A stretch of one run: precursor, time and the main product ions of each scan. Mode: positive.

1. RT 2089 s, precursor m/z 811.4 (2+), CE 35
Mz <- c(308.3, 657.6, 666.0, 666.9, 679.8, 680.5, 722.7, 723.5, 727.3, 728.2, 736.6, 737.4, 780.2, 787.8, 788.5, 793.0, 793.6, 994.4, 995.3, 1065.3, 1066.5, 1164.5, 1165.5, 1166.6, 1221.5, 1222.5, 1223.5)
rel_int <- c(4, 2, 25, 4, 39, 47, 19, 4, 2, 6, 100, 20, 2, 10, 13, 3, 6, 5, 2, 8, 6, 18, 16, 4, 11, 10, 2)

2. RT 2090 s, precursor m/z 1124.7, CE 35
Mz <- c(864.5, 899.4, 994.6, 995.6, 1037.5, 1038.6, 1065.6, 1066.5, 1067.6, 1096.6, 1105.6, 1106.6)
rel_int <- c(3, 3, 4, 9, 2, 5, 33, 100, 7, 4, 7, 25)

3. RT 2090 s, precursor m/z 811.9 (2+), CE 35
Mz <- c(308.2, 665.8, 666.5, 667.5, 680.2, 681.0, 722.8, 723.6, 727.8, 728.5, 736.7, 737.5, 788.6, 789.5, 793.4, 794.1, 994.3, 995.4, 1065.4, 1066.4, 1067.5, 1164.6, 1165.5, 1166.4, 1167.5, 1221.5, 1222.5, 1223.5)
rel_int <- c(4, 6, 31, 3, 77, 40, 17, 13, 4, 5, 100, 68, 20, 5, 5, 14, 3, 6, 8, 12, 4, 16, 26, 15, 3, 5, 13, 11)

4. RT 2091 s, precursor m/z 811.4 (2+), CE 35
Mz <- c(308.2, 538.3, 665.8, 666.5, 679.8, 680.5, 681.3, 722.6, 723.4, 727.6, 728.5, 736.2, 737.0, 788.0, 788.9, 793.3, 794.2, 994.4, 995.5, 1065.4, 1066.4, 1067.4, 1164.5, 1165.5, 1166.5, 1221.5, 1222.5, 1223.4)
rel_int <- c(5, 4, 20, 19, 61, 59, 6, 32, 8, 10, 5, 78, 100, 21, 7, 15, 5, 6, 3, 17, 10, 3, 33, 21, 7, 19, 15, 5)

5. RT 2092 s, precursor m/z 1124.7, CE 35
Mz <- c(863.3, 864.5, 994.5, 995.5, 1037.5, 1038.6, 1062.7, 1065.5, 1066.6, 1067.6, 1095.6, 1096.6, 1105.6, 1106.5)
rel_int <- c(3, 3, 7, 7, 4, 6, 2, 73, 100, 5, 3, 3, 15, 28)

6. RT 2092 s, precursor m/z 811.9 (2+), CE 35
Mz <- c(308.2, 658.1, 666.2, 667.0, 680.2, 680.8, 681.4, 722.8, 723.5, 728.1, 729.0, 736.7, 737.4, 788.5, 793.2, 794.0, 994.4, 995.5, 1065.3, 1066.4, 1067.4, 1164.4, 1165.5, 1166.5, 1167.5, 1221.7, 1222.5, 1223.5)
rel_int <- c(4, 3, 24, 8, 71, 28, 10, 24, 14, 13, 3, 100, 59, 27, 7, 11, 4, 8, 6, 9, 6, 13, 29, 13, 3, 6, 16, 8)

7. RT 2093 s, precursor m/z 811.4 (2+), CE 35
Mz <- c(308.2, 439.3, 538.2, 665.8, 666.5, 679.7, 680.4, 681.5, 722.4, 723.0, 727.8, 728.6, 736.6, 737.5, 788.1, 788.9, 793.2, 794.1, 994.4, 995.4, 1065.4, 1066.4, 1137.4, 1164.5, 1165.5, 1166.5, 1221.4, 1222.5)
rel_int <- c(3, 2, 3, 10, 13, 30, 43, 2, 7, 12, 6, 3, 100, 15, 17, 4, 9, 2, 4, 3, 7, 7, 2, 16, 14, 4, 9, 9)

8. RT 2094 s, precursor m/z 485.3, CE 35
Mz <- c(190.0, 210.3, 227.2, 232.2, 236.3, 280.4, 313.3, 365.1, 372.4, 393.3, 396.3, 402.7, 407.5, 408.2, 449.0, 466.7, 467.3, 470.3, 475.4)
rel_int <- c(7, 13, 6, 28, 6, 30, 30, 8, 6, 42, 38, 6, 19, 6, 100, 45, 45, 4, 12)

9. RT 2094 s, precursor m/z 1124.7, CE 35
Mz <- c(864.4, 949.7, 994.5, 995.6, 1038.6, 1062.7, 1065.6, 1066.6, 1067.7, 1096.6, 1105.8, 1106.6)
rel_int <- c(3, 2, 3, 8, 5, 2, 35, 100, 6, 3, 11, 24)

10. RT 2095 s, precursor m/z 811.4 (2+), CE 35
Mz <- c(308.3, 609.2, 665.8, 666.5, 671.1, 680.0, 681.0, 714.0, 722.3, 723.1, 727.7, 728.5, 736.6, 737.4, 780.3, 788.1, 788.8, 793.6, 994.4, 995.4, 1065.4, 1066.4, 1164.5, 1165.5, 1166.5, 1221.5, 1222.5, 1223.5)
rel_int <- c(3, 2, 12, 14, 3, 67, 9, 2, 11, 11, 7, 3, 100, 15, 3, 15, 4, 9, 4, 4, 9, 6, 17, 12, 4, 10, 8, 3)

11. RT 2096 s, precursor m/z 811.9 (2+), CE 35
Mz <- c(308.2, 665.8, 666.4, 667.0, 679.9, 680.6, 681.5, 722.8, 723.5, 728.1, 736.8, 737.5, 788.3, 788.9, 793.2, 793.9, 794.6, 994.4, 995.4, 1065.4, 1066.4, 1067.5, 1164.5, 1165.5, 1166.5, 1221.5, 1222.5, 1223.5)
rel_int <- c(4, 4, 15, 11, 20, 66, 7, 16, 9, 8, 100, 45, 13, 10, 6, 7, 4, 3, 5, 5, 11, 4, 9, 25, 13, 5, 13, 5)

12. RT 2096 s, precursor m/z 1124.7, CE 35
Mz <- c(863.4, 864.4, 948.7, 949.7, 994.5, 995.6, 1037.6, 1038.6, 1065.6, 1066.6, 1067.6, 1095.6, 1096.6, 1105.6, 1106.6, 1107.7)
rel_int <- c(4, 4, 2, 2, 5, 10, 4, 7, 78, 100, 6, 3, 3, 17, 28, 2)

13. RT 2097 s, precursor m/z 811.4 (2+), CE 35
Mz <- c(308.2, 421.3, 439.2, 666.1, 666.9, 679.7, 680.4, 681.5, 722.7, 723.8, 728.0, 736.6, 737.5, 780.4, 788.2, 789.1, 792.7, 793.6, 994.4, 995.4, 1065.4, 1066.5, 1164.5, 1165.4, 1166.5, 1221.5, 1222.4, 1223.5)
rel_int <- c(4, 3, 2, 22, 4, 29, 56, 4, 18, 2, 8, 100, 18, 2, 14, 5, 3, 10, 4, 7, 8, 7, 16, 18, 6, 9, 7, 4)

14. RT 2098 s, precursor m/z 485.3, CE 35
Mz <- c(140.1, 155.2, 166.2, 195.1, 221.1, 227.4, 274.9, 297.0, 313.2, 351.7, 442.2, 449.3, 451.2, 453.2, 457.1, 466.8)
rel_int <- c(22, 15, 14, 16, 8, 6, 8, 17, 61, 13, 7, 43, 35, 7, 16, 100)

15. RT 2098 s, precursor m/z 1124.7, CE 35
Mz <- c(863.4, 864.5, 994.6, 995.6, 1037.6, 1038.6, 1062.7, 1065.6, 1066.5, 1067.5, 1096.5, 1105.5, 1106.6)
rel_int <- c(2, 3, 5, 7, 3, 5, 2, 45, 100, 6, 2, 11, 27)

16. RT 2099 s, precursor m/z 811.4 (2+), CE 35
Mz <- c(308.1, 421.2, 439.1, 658.2, 666.1, 666.8, 680.1, 681.0, 722.3, 723.0, 727.7, 728.6, 736.6, 737.4, 787.9, 788.5, 793.2, 794.1, 994.4, 995.5, 1065.4, 1066.5, 1164.4, 1165.4, 1166.5, 1221.5, 1222.5, 1223.5)
rel_int <- c(5, 2, 2, 2, 20, 7, 72, 13, 8, 15, 5, 3, 100, 23, 8, 9, 8, 6, 5, 4, 8, 6, 21, 17, 6, 8, 9, 3)

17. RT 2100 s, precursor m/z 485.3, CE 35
Mz <- c(185.4, 229.2, 246.2, 254.0, 297.3, 312.9, 357.9, 371.3, 372.5, 383.3, 385.8, 421.2, 447.4, 449.3, 453.2, 466.9, 471.0)
rel_int <- c(12, 7, 11, 11, 9, 7, 9, 16, 12, 13, 7, 19, 30, 73, 11, 100, 3)

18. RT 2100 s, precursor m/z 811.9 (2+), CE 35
Mz <- c(308.3, 666.2, 667.0, 680.2, 680.8, 681.5, 722.8, 723.5, 728.0, 737.0, 737.9, 788.3, 789.0, 793.6, 794.4, 995.4, 1065.4, 1066.4, 1067.4, 1164.5, 1165.5, 1166.5, 1221.5, 1222.5, 1223.5)
rel_int <- c(3, 13, 11, 49, 19, 7, 14, 7, 7, 100, 10, 10, 8, 9, 4, 4, 5, 8, 4, 9, 17, 9, 4, 11, 6)

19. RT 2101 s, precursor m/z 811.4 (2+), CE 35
Mz <- c(308.2, 657.6, 665.7, 666.5, 680.1, 681.0, 722.6, 723.5, 727.6, 728.3, 736.3, 737.0, 737.9, 788.2, 789.0, 792.8, 793.6, 994.4, 995.4, 1065.3, 1066.5, 1164.5, 1165.5, 1166.5, 1221.4, 1222.5, 1223.5, 1359.5)
rel_int <- c(4, 3, 13, 22, 88, 17, 25, 5, 5, 4, 54, 100, 4, 20, 4, 4, 13, 5, 5, 13, 12, 25, 23, 6, 10, 16, 5, 3)

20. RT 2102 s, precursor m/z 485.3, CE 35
Mz <- c(190.3, 193.2, 242.4, 275.9, 297.1, 308.8, 313.4, 326.4, 330.1, 341.2, 371.2, 372.3, 385.4, 396.4, 424.6, 442.5, 449.3, 450.4, 453.1, 467.1, 470.3)
rel_int <- c(10, 7, 4, 5, 17, 13, 36, 6, 3, 4, 11, 6, 7, 6, 10, 5, 90, 5, 5, 100, 8)

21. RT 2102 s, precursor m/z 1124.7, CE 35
Mz <- c(863.5, 864.5, 949.6, 994.6, 995.6, 1037.6, 1038.6, 1062.5, 1065.6, 1066.6, 1067.6, 1095.6, 1096.5, 1105.6, 1106.6)
rel_int <- c(3, 4, 2, 5, 8, 3, 7, 2, 62, 100, 6, 2, 3, 14, 28)

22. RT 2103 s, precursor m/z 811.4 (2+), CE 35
Mz <- c(308.2, 439.1, 666.1, 666.9, 671.2, 680.0, 681.0, 722.6, 723.5, 727.7, 728.7, 736.6, 737.5, 787.8, 788.5, 793.1, 794.1, 994.4, 995.4, 1065.4, 1066.4, 1164.5, 1165.5, 1166.5, 1221.6, 1222.6, 1223.6, 1359.6)
rel_int <- c(4, 3, 25, 4, 2, 68, 17, 21, 4, 7, 3, 100, 20, 8, 12, 7, 3, 6, 3, 9, 7, 21, 16, 6, 11, 11, 2, 2)

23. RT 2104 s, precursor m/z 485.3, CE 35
Mz <- c(175.3, 213.3, 227.4, 244.5, 253.4, 265.1, 295.1, 313.3, 353.8, 359.0, 372.2, 393.2, 394.9, 397.0, 412.4, 435.4, 447.6, 448.7, 449.4, 458.2, 467.1)
rel_int <- c(5, 9, 34, 9, 13, 10, 14, 63, 13, 7, 8, 13, 18, 19, 15, 5, 63, 25, 100, 15, 97)

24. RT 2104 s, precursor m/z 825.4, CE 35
Mz <- c(308.1, 396.0, 400.2, 409.3, 552.4, 586.9, 606.6, 680.9, 683.5, 694.9, 729.4, 743.3, 748.9, 751.3, 752.1, 761.2, 762.1, 776.6, 781.2, 787.7, 803.2, 808.6, 809.6)
rel_int <- c(32, 5, 25, 43, 32, 21, 28, 21, 37, 75, 37, 30, 17, 45, 61, 38, 100, 32, 13, 77, 9, 24, 93)

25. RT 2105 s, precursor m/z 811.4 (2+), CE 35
Mz <- c(308.1, 439.1, 456.2, 665.7, 666.5, 671.2, 680.0, 680.9, 722.4, 723.1, 727.5, 728.4, 736.6, 737.4, 788.1, 788.9, 793.2, 794.0, 994.3, 995.4, 1065.4, 1066.5, 1164.5, 1165.5, 1166.6, 1221.5, 1222.5, 1223.6)
rel_int <- c(3, 3, 3, 12, 17, 2, 72, 15, 12, 13, 3, 3, 100, 19, 17, 3, 7, 6, 3, 3, 9, 5, 21, 12, 5, 9, 8, 2)

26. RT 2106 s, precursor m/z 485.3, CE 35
Mz <- c(155.8, 203.1, 231.3, 313.3, 315.2, 350.1, 372.3, 427.0, 429.3, 434.1, 437.5, 439.3, 449.4, 466.7, 467.3)
rel_int <- c(6, 10, 4, 11, 5, 5, 26, 4, 20, 12, 6, 14, 100, 75, 64)

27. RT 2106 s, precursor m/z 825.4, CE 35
Mz <- c(300.1, 341.0, 381.2, 386.3, 425.3, 479.2, 493.0, 524.0, 528.4, 541.4, 566.4, 666.7, 686.1, 686.8, 695.2, 702.3, 731.2, 734.9, 742.5, 751.5, 784.7, 788.8, 789.6, 793.3, 802.8, 807.1, 807.9, 809.3)
rel_int <- c(10, 19, 19, 22, 18, 13, 13, 24, 35, 12, 22, 45, 13, 54, 41, 20, 35, 35, 21, 100, 55, 35, 34, 79, 83, 32, 19, 25)

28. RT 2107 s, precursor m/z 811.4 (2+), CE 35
Mz <- c(308.2, 421.2, 538.3, 666.1, 667.0, 671.6, 679.8, 680.5, 722.6, 723.4, 727.3, 728.0, 736.3, 737.0, 787.8, 788.5, 793.2, 794.0, 994.5, 995.5, 1065.4, 1066.4, 1164.5, 1165.5, 1166.5, 1221.5, 1222.5, 1223.6)
rel_int <- c(5, 4, 3, 38, 10, 5, 65, 66, 27, 5, 4, 11, 89, 100, 12, 19, 11, 6, 7, 4, 15, 10, 31, 22, 8, 20, 16, 5)

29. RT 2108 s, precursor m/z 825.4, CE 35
Mz <- c(395.2, 398.9, 441.4, 471.0, 472.0, 533.1, 535.2, 542.3, 561.2, 565.1, 660.4, 672.9, 679.9, 682.6, 683.5, 694.2, 695.3, 729.7, 748.8, 761.2, 766.6, 767.5, 780.6, 789.4, 794.0, 802.0)
rel_int <- c(13, 23, 15, 21, 35, 25, 22, 47, 20, 10, 39, 19, 69, 37, 22, 29, 18, 100, 40, 15, 11, 26, 11, 34, 48, 24)

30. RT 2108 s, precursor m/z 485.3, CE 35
Mz <- c(161.4, 195.1, 202.4, 217.5, 225.0, 229.4, 243.4, 275.2, 290.5, 293.3, 297.4, 308.6, 311.2, 313.4, 324.6, 326.3, 372.4, 395.9, 404.4, 408.1, 434.7, 449.2, 455.3, 458.3, 467.0, 467.6, 469.5)
rel_int <- c(9, 6, 5, 16, 7, 16, 6, 11, 4, 10, 15, 18, 9, 22, 10, 4, 7, 4, 8, 14, 17, 100, 14, 25, 98, 5, 7)

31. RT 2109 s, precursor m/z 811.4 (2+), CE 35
Mz <- c(308.2, 533.4, 538.4, 666.1, 667.0, 671.3, 680.0, 680.9, 722.6, 727.7, 728.5, 736.6, 737.4, 780.3, 788.2, 788.9, 793.4, 794.1, 994.3, 995.4, 1065.4, 1066.4, 1164.5, 1165.5, 1166.5, 1221.5, 1222.5, 1223.6)
rel_int <- c(3, 2, 3, 23, 4, 2, 65, 10, 17, 7, 2, 100, 24, 2, 17, 4, 5, 3, 4, 3, 9, 7, 20, 16, 6, 10, 9, 3)

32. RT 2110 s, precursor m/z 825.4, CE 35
Mz <- c(244.9, 399.1, 495.4, 535.1, 538.5, 555.6, 586.0, 628.8, 642.4, 643.4, 683.4, 684.6, 694.6, 728.5, 748.8, 750.2, 751.9, 772.7, 774.2, 788.4, 793.2, 794.0, 796.7, 807.0, 807.7, 809.1, 810.2)
rel_int <- c(15, 21, 45, 40, 15, 26, 26, 28, 21, 34, 12, 12, 74, 12, 62, 20, 17, 10, 45, 43, 46, 10, 30, 14, 39, 42, 100)

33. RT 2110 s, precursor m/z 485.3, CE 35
Mz <- c(179.3, 228.1, 248.2, 271.2, 297.1, 313.3, 326.4, 372.4, 386.0, 402.4, 406.4, 417.2, 420.2, 423.8, 425.2, 448.7, 449.3, 466.5, 467.3, 468.4, 475.7)
rel_int <- c(5, 6, 15, 27, 12, 43, 8, 25, 8, 17, 7, 19, 8, 9, 13, 15, 100, 46, 71, 14, 6)

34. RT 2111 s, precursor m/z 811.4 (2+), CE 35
Mz <- c(308.2, 657.5, 665.8, 666.5, 672.2, 680.1, 680.9, 722.6, 723.4, 727.7, 728.6, 736.6, 737.4, 787.7, 788.4, 793.2, 793.8, 794.5, 994.4, 995.5, 1065.4, 1066.4, 1164.5, 1165.4, 1166.5, 1221.5, 1222.5, 1223.5)
rel_int <- c(3, 2, 8, 16, 3, 70, 16, 16, 4, 6, 3, 100, 20, 5, 10, 8, 4, 2, 4, 4, 8, 7, 18, 17, 4, 9, 10, 2)

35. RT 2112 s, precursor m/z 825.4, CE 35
Mz <- c(361.0, 377.3, 380.8, 423.2, 537.0, 604.7, 624.9, 671.8, 677.1, 687.2, 694.6, 701.6, 703.8, 730.6, 742.5, 751.1, 769.7, 780.3, 783.6, 793.4, 799.3, 807.7, 810.8, 812.4)
rel_int <- c(11, 12, 58, 8, 8, 28, 11, 33, 20, 43, 74, 9, 21, 10, 100, 58, 72, 18, 30, 24, 32, 48, 24, 21)

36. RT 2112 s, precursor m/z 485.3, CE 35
Mz <- c(185.2, 187.1, 190.2, 201.1, 211.1, 241.3, 242.9, 282.9, 313.1, 327.2, 372.2, 393.2, 409.7, 431.4, 449.2, 454.1, 459.8, 467.0, 470.1)
rel_int <- c(7, 4, 8, 8, 8, 5, 9, 5, 16, 5, 6, 7, 5, 4, 26, 8, 10, 100, 4)

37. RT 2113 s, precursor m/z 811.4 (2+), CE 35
Mz <- c(308.2, 456.3, 533.5, 666.1, 666.9, 679.8, 680.5, 722.6, 723.4, 727.7, 736.3, 737.0, 737.9, 788.1, 788.9, 792.7, 793.5, 994.4, 995.4, 1065.4, 1066.4, 1164.4, 1165.5, 1166.5, 1221.5, 1222.5, 1223.6, 1358.5)
rel_int <- c(4, 4, 4, 38, 9, 58, 64, 27, 5, 15, 77, 100, 6, 24, 7, 4, 15, 7, 4, 10, 11, 31, 24, 7, 15, 13, 4, 4)

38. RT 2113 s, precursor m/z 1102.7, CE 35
Mz <- c(339.2, 392.1, 485.3, 486.2, 487.2, 504.3, 505.3, 514.3, 536.4, 607.3, 608.2, 633.3, 638.4, 647.2, 648.3, 665.2, 666.2, 834.3, 891.3, 892.3, 893.3, 971.5, 989.0, 989.7, 1043.6, 1044.3, 1083.6, 1084.5)
rel_int <- c(6, 3, 20, 23, 7, 4, 5, 3, 5, 7, 10, 4, 4, 23, 29, 81, 100, 6, 4, 10, 5, 7, 4, 3, 7, 25, 10, 41)

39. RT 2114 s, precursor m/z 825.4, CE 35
Mz <- c(308.2, 317.3, 357.4, 365.2, 379.2, 426.6, 429.3, 454.1, 471.5, 479.3, 481.4, 538.5, 561.3, 608.6, 642.3, 674.5, 680.7, 684.6, 687.2, 695.0, 695.9, 728.1, 729.1, 751.2, 770.9, 771.6, 780.7, 791.2)
rel_int <- c(6, 6, 16, 15, 17, 9, 8, 14, 30, 13, 9, 15, 17, 10, 14, 6, 100, 18, 14, 84, 11, 41, 11, 49, 8, 7, 13, 7)

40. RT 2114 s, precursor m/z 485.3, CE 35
Mz <- c(139.3, 177.3, 180.2, 279.4, 283.4, 297.4, 313.4, 327.5, 372.1, 383.1, 387.5, 389.2, 417.3, 449.3, 467.1, 468.4, 474.2)
rel_int <- c(7, 2, 10, 3, 6, 9, 33, 13, 4, 16, 9, 30, 5, 72, 100, 8, 12)

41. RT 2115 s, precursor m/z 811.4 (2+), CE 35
Mz <- c(308.2, 456.1, 657.6, 666.1, 666.9, 679.7, 680.3, 681.0, 722.7, 723.5, 727.7, 728.5, 736.3, 736.9, 787.7, 788.4, 789.0, 793.1, 793.9, 994.4, 995.4, 1065.4, 1066.4, 1164.5, 1165.5, 1166.6, 1221.5, 1222.5)
rel_int <- c(6, 4, 3, 37, 6, 51, 59, 19, 23, 6, 9, 3, 71, 100, 13, 11, 4, 10, 5, 8, 4, 14, 9, 30, 22, 5, 16, 10)

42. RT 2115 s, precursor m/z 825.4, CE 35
Mz <- c(377.2, 380.2, 422.8, 453.3, 455.5, 464.5, 559.3, 575.5, 609.2, 663.2, 679.2, 683.2, 694.1, 698.9, 713.1, 727.5, 737.3, 740.6, 741.9, 743.3, 744.0, 748.4, 751.2, 751.9, 793.7, 807.0, 808.2, 809.5)
rel_int <- c(13, 5, 15, 30, 8, 10, 8, 20, 10, 26, 19, 57, 24, 92, 25, 10, 49, 47, 17, 15, 23, 15, 41, 59, 77, 19, 100, 12)

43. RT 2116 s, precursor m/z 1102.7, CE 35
Mz <- c(339.2, 485.3, 486.2, 487.2, 504.2, 505.2, 514.3, 599.3, 607.2, 608.3, 632.4, 633.2, 647.2, 648.3, 665.3, 666.3, 746.3, 834.3, 835.1, 874.4, 892.3, 893.4, 971.3, 989.5, 1043.3, 1044.3, 1074.4, 1084.6)
rel_int <- c(10, 18, 14, 7, 6, 4, 3, 3, 10, 15, 3, 3, 24, 23, 75, 100, 3, 3, 4, 3, 14, 3, 6, 6, 3, 27, 4, 40)

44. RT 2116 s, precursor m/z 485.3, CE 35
Mz <- c(160.3, 215.2, 229.4, 261.1, 289.4, 308.3, 313.1, 326.4, 393.1, 421.4, 427.1, 439.2, 440.8, 449.2, 458.3, 466.9, 470.1)
rel_int <- c(6, 6, 4, 15, 4, 5, 5, 8, 14, 9, 6, 11, 7, 89, 15, 100, 4)

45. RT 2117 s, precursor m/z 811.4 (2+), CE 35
Mz <- c(308.1, 421.3, 538.3, 666.0, 666.8, 671.6, 679.7, 680.5, 722.6, 723.4, 727.6, 728.4, 736.6, 737.4, 788.0, 788.9, 793.1, 794.0, 994.4, 995.4, 1065.4, 1066.4, 1164.4, 1165.5, 1166.4, 1221.5, 1222.5, 1223.5)
rel_int <- c(4, 2, 3, 23, 6, 3, 36, 44, 20, 3, 7, 2, 100, 18, 19, 5, 6, 7, 6, 3, 9, 6, 16, 14, 3, 8, 8, 2)

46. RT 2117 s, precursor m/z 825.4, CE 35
Mz <- c(411.4, 456.3, 511.7, 634.8, 677.5, 679.6, 683.4, 686.0, 694.1, 695.3, 705.1, 738.0, 743.1, 750.3, 770.5, 781.8, 806.3, 807.8)
rel_int <- c(89, 48, 96, 77, 63, 41, 17, 41, 22, 100, 86, 67, 22, 92, 43, 40, 49, 53)

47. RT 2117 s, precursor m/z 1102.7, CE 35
Mz <- c(339.1, 340.3, 372.3, 391.3, 485.3, 486.2, 487.1, 504.2, 505.4, 514.4, 607.2, 608.3, 633.3, 647.2, 648.2, 665.3, 666.3, 834.1, 874.3, 891.6, 892.6, 988.3, 989.6, 1043.5, 1044.3, 1074.5, 1083.6, 1084.6)
rel_int <- c(9, 4, 5, 4, 20, 20, 8, 7, 5, 4, 12, 11, 8, 24, 25, 97, 100, 8, 7, 7, 10, 4, 6, 11, 18, 5, 13, 32)

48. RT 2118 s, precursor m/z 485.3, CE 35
Mz <- c(157.2, 159.3, 313.3, 315.1, 326.4, 351.3, 365.3, 372.2, 397.4, 406.1, 407.1, 412.9, 421.9, 425.3, 439.2, 441.5, 442.1, 449.2, 457.3, 466.6, 467.2)
rel_int <- c(12, 8, 46, 19, 20, 5, 7, 42, 9, 22, 10, 10, 14, 10, 9, 15, 15, 100, 25, 70, 66)

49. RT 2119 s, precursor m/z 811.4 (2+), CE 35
Mz <- c(308.2, 538.2, 666.1, 666.9, 671.5, 679.7, 680.5, 681.6, 722.7, 723.4, 727.7, 728.5, 736.5, 737.5, 788.1, 788.9, 793.5, 994.4, 995.4, 1065.4, 1066.5, 1164.4, 1165.4, 1166.5, 1221.5, 1222.5, 1223.4)
rel_int <- c(3, 2, 22, 3, 2, 36, 43, 2, 17, 4, 7, 3, 100, 16, 17, 3, 9, 5, 2, 9, 5, 20, 14, 4, 11, 8, 3)

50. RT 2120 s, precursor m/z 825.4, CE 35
Mz <- c(261.0, 295.3, 419.1, 479.3, 571.6, 582.9, 614.3, 668.5, 673.5, 688.8, 697.5, 698.4, 709.3, 750.0, 751.3, 789.9, 808.8)
rel_int <- c(24, 17, 18, 33, 57, 24, 12, 17, 100, 20, 10, 8, 15, 47, 17, 34, 12)

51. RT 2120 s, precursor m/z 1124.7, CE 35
Mz <- c(863.3, 864.5, 949.7, 994.6, 995.6, 1037.6, 1038.6, 1062.7, 1065.6, 1066.6, 1067.6, 1096.5, 1105.6, 1106.6)
rel_int <- c(3, 4, 2, 7, 8, 4, 6, 2, 72, 100, 5, 4, 16, 27)

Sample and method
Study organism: Spinacia oleracea
Instrument: LTQ-FT (Thermo Fisher Scientific)
Sample: treatment: normal film; tissue: leaf; cultivar: Kanaji; organism: Spinacia oleracea
